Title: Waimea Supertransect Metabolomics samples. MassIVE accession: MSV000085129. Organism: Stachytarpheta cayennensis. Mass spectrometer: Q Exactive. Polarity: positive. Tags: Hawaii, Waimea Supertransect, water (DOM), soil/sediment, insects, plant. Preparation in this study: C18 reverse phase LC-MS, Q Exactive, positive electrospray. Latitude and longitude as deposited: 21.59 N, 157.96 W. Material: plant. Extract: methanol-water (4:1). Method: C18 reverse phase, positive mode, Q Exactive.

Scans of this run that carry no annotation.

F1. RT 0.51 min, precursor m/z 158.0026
M/Z       INTENSITY
106.9922  100
125.0025  58
97.0079   38
78.9975   35
111.9685  25
116.9620  14
75.9359   6
130.0079  3
158.0025  3
129.9789  3
134.9724  3
139.9631  2
88.9528   2
148.0182  1
95.9737   1
120.0237  1
93.9465   1

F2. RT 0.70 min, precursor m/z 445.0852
M/Z       INTENSITY
158.9963  100
219.0172  72
279.0384  39
98.9756   30
265.0223  22
170.9962  19
144.9807  15
177.0069  13
205.0015  11
189.0066  9
249.0280  8
231.0173  7
237.0282  6
116.9861  4
339.0607  3
110.9756  3
162.9913  3
279.0684  2

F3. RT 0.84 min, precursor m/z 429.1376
M/Z       INTENSITY
429.1365  100
236.9982  18
217.0469  12
132.9874  10
249.0731  6
267.0855  4
158.9965  3
259.9196  2
103.9816  2

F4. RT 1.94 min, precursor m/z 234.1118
M/Z       INTENSITY
234.1121  100
193.0470  51
190.0860  17
210.9504  8
158.0600  5
84.9602   5
130.0652  4
192.9401  2
168.9904  2
184.9848  2
211.0377  2
228.9604  1
174.0913  1
202.0860  1
165.0542  1
144.9573  1
215.9712  1
90.9479   1

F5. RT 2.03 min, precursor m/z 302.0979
M/Z       INTENSITY
258.1098  100
240.0993  31
237.9073  29
302.0971  22
194.9411  14
219.8979  11
206.8881  10
258.1360  7
199.1800  6
230.0789  6
278.8710  6
84.9605   6
217.9561  4
86.0969   4

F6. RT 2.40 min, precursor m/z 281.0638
M/Z       INTENSITY
281.0627  100
263.0516  12
179.0315  11
216.9918  5
231.0260  4
237.9071  3
237.0206  3
216.9510  3
174.9696  3
234.1353  2
219.8982  2
150.9231  2

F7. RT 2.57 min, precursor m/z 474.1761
M/Z       INTENSITY
345.1295  100
474.1750  70
234.1116  35
180.0878  11
140.0677  9
232.0968  9
234.0772  9
209.0804  8
272.0643  7
250.1099  5
170.0328  5
284.1127  5
327.1197  5
217.0875  5
215.1324  4
113.0274  4
236.0172  4
85.0293   4

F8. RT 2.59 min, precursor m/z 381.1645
M/Z       INTENSITY
248.0912  100
381.1639  60
337.1385  7
208.0964  5
230.0807  2

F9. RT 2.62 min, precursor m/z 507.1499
M/Z       INTENSITY
247.0573  100
265.0679  30
215.0311  14
229.0468  8
219.0628  1

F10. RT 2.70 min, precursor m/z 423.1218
M/Z       INTENSITY
423.1216  100
190.0859  38
188.0375  23
234.0426  21
130.0499  14
142.0322  12
158.0603  4
168.0923  4
385.7148  4
302.1020  4
141.8232  4

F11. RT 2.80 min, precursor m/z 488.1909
M/Z       INTENSITY
232.0966  100
424.1359  30
488.1913  30
234.1120  30
456.1633  18
218.0806  14
219.0885  10
396.1447  9
188.0712  8
233.1044  8
392.1490  7
374.1387  5
215.0945  4
149.0269  4
202.0863  4
228.1009  4
242.0815  3
406.1643  3

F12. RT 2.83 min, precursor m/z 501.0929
M/Z       INTENSITY
307.9971  100
410.0291  56
263.9712  53
235.9762  33
207.9816  13
209.0811  12
266.9944  11
321.0058  10
334.0122  8
304.0027  8
248.9848  8
322.0140  8
191.0703  8
253.9876  8
268.0025  7
294.9898  7
177.0545  7
135.0442  5

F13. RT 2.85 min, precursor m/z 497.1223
M/Z       INTENSITY
429.1362  100
185.0807  33
186.0842  23
153.0545  8
217.0467  8
210.0838  7
209.0808  7
282.1045  4
154.0586  4
97.0288   4
115.0392  4
194.0565  3
228.0947  3
227.0913  3
195.0607  3
197.0811  3
264.0950  3
249.0738  3

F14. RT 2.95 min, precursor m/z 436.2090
M/Z       INTENSITY
184.0967  100
208.0966  55
436.2085  29
229.1176  28
183.1134  10
198.1128  7
156.1025  6
85.0289   5
138.0919  4
230.8902  4
140.1127  4
190.0866  3
194.0829  3
360.2475  3
223.9872  3
112.8443  3
185.2248  3
137.8609  3

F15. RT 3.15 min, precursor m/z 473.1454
M/Z       INTENSITY
275.0226  100
247.0576  50
231.0628  33
473.1474  24
199.0359  24
235.0280  17
98.9756   14
193.0494  14
293.0331  12
234.1102  11
253.0376  10
251.0228  9
249.0952  9
235.1152  9
249.0721  9
215.0318  9
248.0909  9
248.0658  8

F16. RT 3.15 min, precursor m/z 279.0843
M/Z       INTENSITY
247.0572  100
279.0843  75
91.0547   50
219.0621  41
187.0364  33
215.0313  23
229.0471  19
261.0289  11
219.0183  9
236.0638  6
149.0242  6
215.0707  5
204.0450  5
92.0582   4
255.8813  4
162.0124  4
233.7582  4

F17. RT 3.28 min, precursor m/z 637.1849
M/Z       INTENSITY
231.0625  100
429.1063  86
199.0370  26
223.0275  13
241.0379  12
203.0522  9
411.1244  9
255.0535  8
177.0541  6
219.0168  5
213.0525  4
285.0654  4
447.1161  4
309.0631  2
98.9756   2
283.0488  2
203.0683  2
267.0530  2

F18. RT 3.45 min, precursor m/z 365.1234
M/Z       INTENSITY
275.0198  100
365.1200  51
307.0450  39
305.0798  38
277.0854  29
235.0936  23
289.0853  20
249.0907  12
191.0700  12
333.0752  12
333.0970  10
221.0965  9
190.0623  7
259.0743  6
117.0707  6
269.0794  5
337.1071  5
337.1605  5

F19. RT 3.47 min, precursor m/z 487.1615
M/Z       INTENSITY
263.0884  100
203.0674  84
229.0468  44
231.0625  25
175.0727  19
197.0210  15
487.1624  13
247.0583  10
199.0372  9
248.0910  7
235.0941  7
232.0965  6
249.0946  6
120.0806  5
469.1553  5
85.0290   5
245.0792  4
427.1368  4

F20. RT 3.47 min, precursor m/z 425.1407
M/Z       INTENSITY
203.0525  100
425.1373  95
191.0699  46
245.0781  35
223.0965  23
177.0546  18
231.0628  14
159.0440  13
210.0826  12
131.0483  11
199.0350  8
213.0509  8
230.0804  6
393.1096  6
407.0974  6
209.0794  5
217.0659  5
393.1544  4

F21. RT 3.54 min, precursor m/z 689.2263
M/Z       INTENSITY
451.1428  100
625.1743  49
657.2005  18
387.1812  17
265.1091  9
327.1595  7
391.1213  7
297.0986  4
419.1182  2
689.2233  1
409.1331  1
395.1166  1
423.1122  1
331.1548  1
525.2869  1

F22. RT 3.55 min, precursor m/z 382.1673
M/Z       INTENSITY
175.0990  100
382.1666  89
176.1068  36
336.1595  32
354.1697  25
266.1533  25
174.0914  12
326.1734  9
215.0943  8
294.1488  8
322.1433  8
243.0889  6
277.1448  5
321.1360  4
192.1028  4
275.1157  4
247.1212  3
276.1396  3

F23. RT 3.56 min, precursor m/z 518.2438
M/Z       INTENSITY
104.1072  100
486.2115  20
310.1642  13
217.1586  8
235.1688  8
251.0885  6
199.1478  5
173.1323  5
85.0288   4
127.0388  4
157.1010  3
105.0185  3
500.2322  3
159.1163  3
145.1011  3
97.0288   3
189.1637  3
107.0858  2

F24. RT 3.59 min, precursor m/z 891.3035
M/Z       INTENSITY
231.0625  100
457.1483  74
199.0365  42
439.1371  20
177.0544  12
213.0524  11
191.0704  8
203.0681  6
800.7626  4
98.0536   3

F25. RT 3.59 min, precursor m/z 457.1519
M/Z       INTENSITY
231.0625  100
199.0363  50
457.1502  26
177.0544  16
213.0519  9
149.0595  9
191.0701  8
248.0651  7
203.0676  6
202.0596  4
395.1092  4
439.1465  3
198.0285  3
249.0730  3
411.1440  3
393.1318  2
209.0804  2
407.1151  2

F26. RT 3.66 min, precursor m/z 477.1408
M/Z       INTENSITY
195.0650  100
133.0647  15
177.0543  15
301.0701  12
105.0702  4
286.0468  3
191.0700  2
229.1225  2
163.0386  2
79.0545   1
103.0544  1
433.2162  1

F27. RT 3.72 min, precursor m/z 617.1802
M/Z       INTENSITY
229.0469  100
197.0206  32
437.1196  28
191.0700  23
405.0933  22
231.0624  19
203.0524  18
373.0672  18
198.0293  17
199.0369  17
617.1819  15
409.1992  12
159.0434  9
377.0978  9
393.1138  9
189.0548  8
213.0532  8
409.1133  6

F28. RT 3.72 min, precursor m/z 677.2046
M/Z       INTENSITY
190.0622  100
319.0598  23
175.0388  16
351.0853  11
189.0540  10
191.0698  10
323.0923  10
85.0287   8
159.0439  5
513.1379  4
291.0651  4
309.0734  2
453.1129  2
131.0489  2
177.0542  2
273.7594  2
529.3845  2
149.0599  2

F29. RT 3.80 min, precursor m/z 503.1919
M/Z       INTENSITY
231.0624  100
199.0363  26
263.0885  13
213.0517  5
203.0676  3
245.0770  1

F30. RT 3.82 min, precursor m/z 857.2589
M/Z       INTENSITY
231.0623  100
423.1041  83
405.0938  72
457.1461  52
199.0361  39
373.0672  29
439.1374  21
197.0208  8
177.0545  8
203.0682  7
191.0702  6
213.0530  5
655.7718  4
198.0287  4
356.7773  3
202.0616  3
126.8354  3

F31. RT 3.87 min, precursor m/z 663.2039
M/Z       INTENSITY
439.1357  100
405.0938  54
191.0701  51
373.0668  23
199.0358  22
231.0628  20
393.1305  20
411.1419  20
437.1191  19
423.1033  19
361.1045  18
389.0992  16
421.1255  14
197.0208  13
645.1942  13
365.1353  11
663.2003  9
203.0686  9

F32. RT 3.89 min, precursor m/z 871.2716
M/Z       INTENSITY
231.0626  100
405.0934  33
199.0363  32
457.1474  30
373.0676  18
437.1203  14
439.1364  8
177.0547  6
197.0203  6
229.0475  5
407.1078  5
198.0280  5
213.0516  5
191.0699  5
203.0682  4
248.0648  3
423.1024  3
435.1026  2

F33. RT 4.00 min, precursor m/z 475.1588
M/Z       INTENSITY
203.0677  100
352.0938  83
231.0625  78
383.1120  39
199.0364  35
366.1094  33
411.1073  31
221.0782  29
324.0986  24
295.0958  21
355.1172  20
351.0854  15
296.1040  15
323.0911  14
177.0546  13
267.0813  11
249.0731  9
379.0806  8

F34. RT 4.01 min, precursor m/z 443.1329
M/Z       INTENSITY
443.1306  100
425.1213  21
352.0931  11
411.1056  10
383.1099  9
219.0627  7
393.0948  7
355.1148  6
351.0831  5
205.0494  5
177.0548  4
191.0695  4
295.0953  4
323.0912  4
189.0538  4
397.1255  3
324.0985  3
231.0626  3

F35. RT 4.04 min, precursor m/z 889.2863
M/Z       INTENSITY
231.0625  100
455.1305  53
229.0467  53
437.1195  47
199.0359  32
405.0933  21
457.1437  20
439.1341  15
409.1273  11
197.0206  9
177.0542  9
423.1072  8
373.0663  8
191.0707  7
377.1010  7
230.0516  7
213.0530  7
231.0849  6

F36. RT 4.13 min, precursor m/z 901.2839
M/Z       INTENSITY
229.0468  100
455.1309  86
437.1200  82
405.0930  30
231.0629  26
197.0207  19
373.0662  17
423.1076  14
199.0361  14
198.0288  13
469.1520  12
487.1566  9
377.1006  9
345.0739  6
419.1110  5
451.1461  5
245.0791  5
191.0702  5

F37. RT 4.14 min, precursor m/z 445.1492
M/Z       INTENSITY
191.0700  100
159.0440  36
205.0492  27
177.0545  13
363.0858  10
413.1241  9
395.1135  8
335.0896  7
367.1181  7
189.0547  6
237.0747  5
131.0491  5
293.0801  5
149.0599  5
381.0973  4
275.0700  4
207.0645  4
303.0643  4

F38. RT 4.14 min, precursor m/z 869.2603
M/Z       INTENSITY
437.1201  100
229.0469  92
455.1307  54
405.0937  24
197.0207  16
423.1048  15
373.0678  13
231.0625  12
198.0281  10
199.0364  9
377.1003  9
419.1113  4
409.1245  3
261.0730  3
345.0731  3
230.0538  3
247.0572  2
435.1044  2

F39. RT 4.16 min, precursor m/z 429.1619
M/Z       INTENSITY
191.0701  100
159.0439  50
190.0623  28
189.0545  18
411.1024  12
365.1016  11
221.0801  11
175.0387  10
383.1467  8
397.1293  7
131.0491  7
429.1564  6
161.0595  6
205.0493  5
379.1199  5
207.0648  5
337.1060  5
305.0800  4

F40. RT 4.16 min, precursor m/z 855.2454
M/Z       INTENSITY
229.0468  100
437.1200  84
455.1304  83
405.0938  72
423.1040  48
373.0682  22
198.0285  22
197.0207  20
231.0624  17
391.0765  13
199.0365  12
377.1002  11
215.0313  9
191.0707  8
189.0549  8
230.0546  5
437.1808  4
409.1232  4

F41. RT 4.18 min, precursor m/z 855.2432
M/Z       INTENSITY
229.0468  100
437.1199  92
455.1306  84
405.0933  56
423.1045  43
198.0287  24
197.0209  24
373.0672  23
231.0620  20
189.0544  16
191.0701  14
377.0981  10
215.0308  10
391.0775  9
199.0368  9
230.0540  6
416.1412  5
188.1742  4

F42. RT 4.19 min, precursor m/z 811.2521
M/Z       INTENSITY
191.0700  100
159.0439  36
397.1272  35
189.0542  32
229.0469  20
455.1298  19
437.1205  18
365.1015  12
231.0616  9
190.0630  7
405.0952  7
423.1051  6
379.1152  5
377.1000  4
197.0213  4
119.0859  4
198.0292  4
373.0677  4

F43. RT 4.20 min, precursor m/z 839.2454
M/Z       INTENSITY
229.0469  100
437.1205  75
455.1307  58
405.0930  27
231.0625  22
373.0679  18
407.1087  16
423.1042  15
198.0287  14
191.0700  14
197.0210  13
229.0692  7
377.0993  7
189.0552  6
415.2408  6
199.0356  6
159.0439  6
691.3464  6

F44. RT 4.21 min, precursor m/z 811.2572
M/Z       INTENSITY
191.0700  100
397.1276  38
189.0544  31
159.0439  29
365.1017  15
229.0470  11
455.1313  10
437.1204  9
190.0621  5
131.0489  4
379.1141  3
197.0207  3
175.0387  2
119.0857  2
405.0924  2
231.0625  2
198.0284  2
207.0660  2

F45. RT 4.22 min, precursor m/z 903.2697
M/Z       INTENSITY
229.0468  100
437.1203  75
455.1295  62
231.0624  49
453.0925  30
405.0953  28
197.0216  22
199.0368  22
471.1015  21
393.0642  17
373.0679  16
191.0701  16
471.1612  14
198.0287  13
177.0547  12
245.0210  12
423.1021  11
421.0677  10

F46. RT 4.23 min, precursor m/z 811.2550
M/Z       INTENSITY
191.0701  100
229.0467  39
397.1280  38
159.0439  29
189.0544  28
437.1201  28
455.1310  22
365.1010  15
405.0923  12
379.1158  11
231.0620  8
373.0686  8
197.0211  7
198.0287  6
423.1038  5
199.0367  5
119.0858  4
190.0623  4

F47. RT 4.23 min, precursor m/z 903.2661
M/Z       INTENSITY
229.0467  100
437.1192  70
455.1299  64
231.0625  40
405.0950  29
453.0912  25
471.1006  21
197.0204  21
199.0365  19
471.1695  18
421.0649  16
393.0644  16
373.0659  13
198.0283  13
245.0206  12
423.1035  12
191.0705  10
230.0522  9

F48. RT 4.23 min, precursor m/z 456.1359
M/Z       INTENSITY
229.0469  100
230.0503  100
438.1236  58
406.0972  47
198.0263  33
374.0711  32
424.1076  29
199.0336  27
197.0207  27
456.1339  25
378.1027  21
231.0621  20
232.0658  18
200.0396  11
346.0758  8
410.1290  7
373.0685  4
247.0574  4

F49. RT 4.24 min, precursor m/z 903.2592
M/Z       INTENSITY
229.0469  100
437.1205  75
455.1321  60
453.0925  36
231.0630  33
199.0359  25
197.0210  24
471.1003  21
471.1692  21
405.0949  19
245.0218  18
373.0681  15
393.0645  15
421.0654  11
191.0706  11
377.1002  9
198.0288  9
423.1094  8

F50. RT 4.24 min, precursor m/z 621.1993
M/Z       INTENSITY
191.0700  100
159.0438  44
189.0545  34
413.1399  28
303.0654  10
363.0869  8
345.0760  7
173.0234  7
275.0704  7
131.0493  7
377.1036  6
190.0626  6
175.0391  5
177.0547  5
191.0334  5
621.1925  4
207.0652  4
335.0914  4

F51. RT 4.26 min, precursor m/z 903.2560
M/Z       INTENSITY
229.0470  100
437.1200  76
455.1313  56
231.0625  43
453.0921  37
199.0364  25
405.0937  21
471.1046  20
471.1682  20
197.0205  18
245.0210  17
198.0284  17
421.0670  13
377.1003  12
393.0645  12
423.1038  11
373.0681  11
349.1403  10

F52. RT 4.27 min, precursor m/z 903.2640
M/Z       INTENSITY
229.0466  100
437.1203  71
455.1306  56
231.0625  38
453.0941  28
471.1678  25
405.0955  20
199.0369  20
245.0209  18
197.0206  18
421.0673  18
471.1001  15
373.0692  14
393.0656  14
198.0287  10
423.1039  10
191.0703  9
439.1317  6

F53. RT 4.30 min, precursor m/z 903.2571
M/Z       INTENSITY
229.0467  100
437.1200  70
455.1303  60
231.0624  51
453.0923  29
471.1025  23
199.0365  23
471.1698  22
405.0933  20
245.0199  18
197.0206  18
373.0674  15
393.0641  13
198.0285  13
421.0667  12
191.0704  11
423.1046  9
223.0979  5

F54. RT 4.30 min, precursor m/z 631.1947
M/Z       INTENSITY
245.0780  100
217.0832  36
451.1355  36
213.0518  17
631.1963  7
191.0703  6
203.0518  6
229.0474  5
599.1697  4
423.1408  4
419.1093  4
393.1136  3
223.0967  2
197.0210  2
395.1477  2
189.0549  2
177.0551  2
192.0733  2

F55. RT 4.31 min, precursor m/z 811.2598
M/Z       INTENSITY
191.0700  100
397.1275  38
159.0439  33
189.0544  29
365.1015  17
131.0491  4
190.0623  3
229.0466  2
455.1308  2
437.1208  2
119.0855  2
175.0386  2
379.1144  1
207.0642  1
337.1063  1
91.0547   1

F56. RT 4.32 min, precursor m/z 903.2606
M/Z       INTENSITY
229.0466  100
437.1200  83
231.0624  45
455.1316  43
453.0947  34
199.0366  26
471.1040  23
405.0944  22
471.1594  22
197.0202  19
421.0652  16
393.0653  15
198.0289  14
373.0678  13
245.0208  13
191.0710  8
235.0281  8
391.0491  8

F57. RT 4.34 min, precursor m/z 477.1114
M/Z       INTENSITY
253.0444  100
221.0183  43
391.1148  21
363.1193  21
325.0438  13
195.0388  9
303.0624  8
275.0681  7
90.9771   7
413.0963  7
335.0885  7
335.1248  6
459.1001  5
317.0783  5
357.0698  4
359.0883  4
147.0029  4
427.0738  4

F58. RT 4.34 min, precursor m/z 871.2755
M/Z       INTENSITY
229.0468  100
437.1200  64
455.1309  51
197.0208  18
405.0940  18
393.1301  16
373.0678  14
231.0626  13
198.0283  9
199.0366  8
423.1042  8
347.1248  7
439.1355  6
377.0982  6
325.1454  4
269.1165  3
345.0730  3
409.1236  3

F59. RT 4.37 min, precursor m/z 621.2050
M/Z       INTENSITY
191.0701  100
159.0438  48
413.1418  42
189.0545  25
303.0659  9
275.0704  8
131.0496  8
335.0921  6
205.0503  6
177.0553  6
190.0627  6
363.0878  5
207.0647  5
119.0859  4
192.0775  4
319.0981  4
603.1866  4
395.1162  3

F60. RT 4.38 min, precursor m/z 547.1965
M/Z       INTENSITY
189.0543  100
191.0701  40
177.0545  20
159.0439  17
193.0495  16
149.0597  10
391.1318  9
192.0778  9
147.0440  8
279.1017  8
161.0600  8
261.0910  8
363.1389  7
409.1438  7
381.1483  7
193.0856  7
175.0389  6
367.1206  6

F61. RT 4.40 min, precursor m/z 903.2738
M/Z       INTENSITY
229.0466  100
437.1204  70
455.1307  43
231.0631  39
453.0938  26
199.0362  23
471.1035  18
405.0941  17
197.0213  16
471.1612  16
245.0211  14
373.0659  14
393.0647  12
421.0657  12
198.0288  11
230.0514  10
191.0702  9
177.0538  5

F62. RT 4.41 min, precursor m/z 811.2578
M/Z       INTENSITY
191.0700  100
397.1276  41
159.0439  30
189.0545  29
365.1016  14
229.0469  9
437.1181  7
455.1307  5
131.0494  4
190.0625  4
405.0939  3
119.0857  3
197.0211  2
188.0698  2
377.0976  2
177.0549  2
91.0545   2
175.0388  1

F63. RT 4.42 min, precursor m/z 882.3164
M/Z       INTENSITY
397.1277  100
415.1381  70
191.0700  67
189.0544  18
365.1015  16
159.0439  13
190.0621  3
131.0490  2
207.0655  1
175.0388  1
347.0908  1

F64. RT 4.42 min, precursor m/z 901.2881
M/Z       INTENSITY
229.0469  100
437.1201  73
455.1308  40
469.1474  32
405.0934  22
197.0212  20
231.0626  15
373.0670  12
198.0286  11
451.1362  9
199.0367  8
377.1005  7
191.0706  5
419.1095  5
177.0546  3
423.1011  3
409.1240  3
696.4141  3

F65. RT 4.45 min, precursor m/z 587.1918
M/Z       INTENSITY
189.0545  100
191.0699  14
207.0651  13
321.1123  12
347.0911  10
319.0943  7
159.0435  6
349.1053  5
147.0440  5
379.1170  5
289.0863  5
261.0915  4
317.0807  4
129.0337  4
348.0987  3
161.0599  3
587.1926  3
351.1200  3

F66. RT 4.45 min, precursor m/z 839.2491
M/Z       INTENSITY
229.0469  100
437.1201  76
455.1306  50
405.0935  25
197.0207  21
407.1092  17
231.0631  16
373.0674  15
389.0985  12
423.1047  11
198.0285  10
199.0365  9
377.0999  6
379.1152  6
191.0700  4
409.1259  3
202.0595  3
345.0737  3

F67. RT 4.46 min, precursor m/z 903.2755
M/Z       INTENSITY
229.0468  100
437.1198  67
231.0627  59
455.1300  53
199.0363  24
197.0207  22
405.0935  21
373.0688  12
198.0283  10
471.1592  9
423.1036  8
377.0994  7
438.1238  6
453.0929  6
456.1320  5
345.0742  5
213.0529  4
471.1013  4

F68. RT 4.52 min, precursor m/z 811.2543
M/Z       INTENSITY
191.0702  100
189.0546  72
229.0468  71
437.1206  52
455.1301  40
159.0434  29
397.1279  22
197.0209  15
405.0949  15
373.0682  15
231.0634  15
347.0893  13
379.1139  11
131.0496  11
365.1042  10
199.0368  9
423.1049  7
586.8698  6

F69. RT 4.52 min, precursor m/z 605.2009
M/Z       INTENSITY
191.0700  100
189.0544  66
159.0439  36
397.1264  14
365.1024  11
177.0546  10
347.0920  9
319.0960  7
207.0656  7
379.1182  6
175.0387  6
321.1109  5
131.0494  5
190.0616  5
263.0702  4
305.0821  4
149.0599  4
333.0756  4

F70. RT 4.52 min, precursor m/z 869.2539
M/Z       INTENSITY
229.0469  100
437.1214  65
231.0627  59
455.1302  47
405.0931  25
199.0360  22
249.0724  20
198.0286  19
197.0209  16
457.1431  13
373.0676  11
230.0525  10
345.0743  7
191.0702  6
213.0515  5
377.0989  5
438.1248  5
202.0599  5

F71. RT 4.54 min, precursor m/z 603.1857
M/Z       INTENSITY
191.0701  100
159.0439  50
189.0544  34
192.0779  24
205.0492  23
173.0230  14
177.0552  10
603.1800  9
363.0860  9
275.0704  7
190.0618  7
131.0493  6
345.0774  6
303.0671  6
247.0742  5
335.0910  5
331.0602  5
119.0857  5

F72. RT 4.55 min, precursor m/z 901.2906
M/Z       INTENSITY
229.0468  100
437.1205  91
469.1467  56
455.1303  48
405.0937  28
231.0629  22
197.0209  20
451.1367  17
373.0680  15
199.0368  14
245.0783  10
198.0287  8
377.0983  7
191.0698  7
419.1091  6
423.1013  6
189.0547  5
91.9459   4

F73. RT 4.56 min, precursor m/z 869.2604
M/Z       INTENSITY
229.0468  100
437.1201  94
455.1306  57
405.0940  37
197.0205  19
231.0626  17
198.0284  17
373.0677  16
377.0992  9
423.1050  8
199.0361  8
245.0786  4
230.0543  4
345.0728  4
365.1357  4
409.1269  3
215.0320  3
202.0599  2

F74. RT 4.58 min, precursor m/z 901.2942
M/Z       INTENSITY
229.0468  100
437.1201  75
469.1458  53
455.1302  53
245.0781  31
405.0940  23
451.1367  21
197.0206  19
231.0625  19
373.0672  13
199.0369  13
198.0289  9
217.0836  8
423.1040  6
419.1098  6
377.0989  6
203.0684  5
189.0548  5
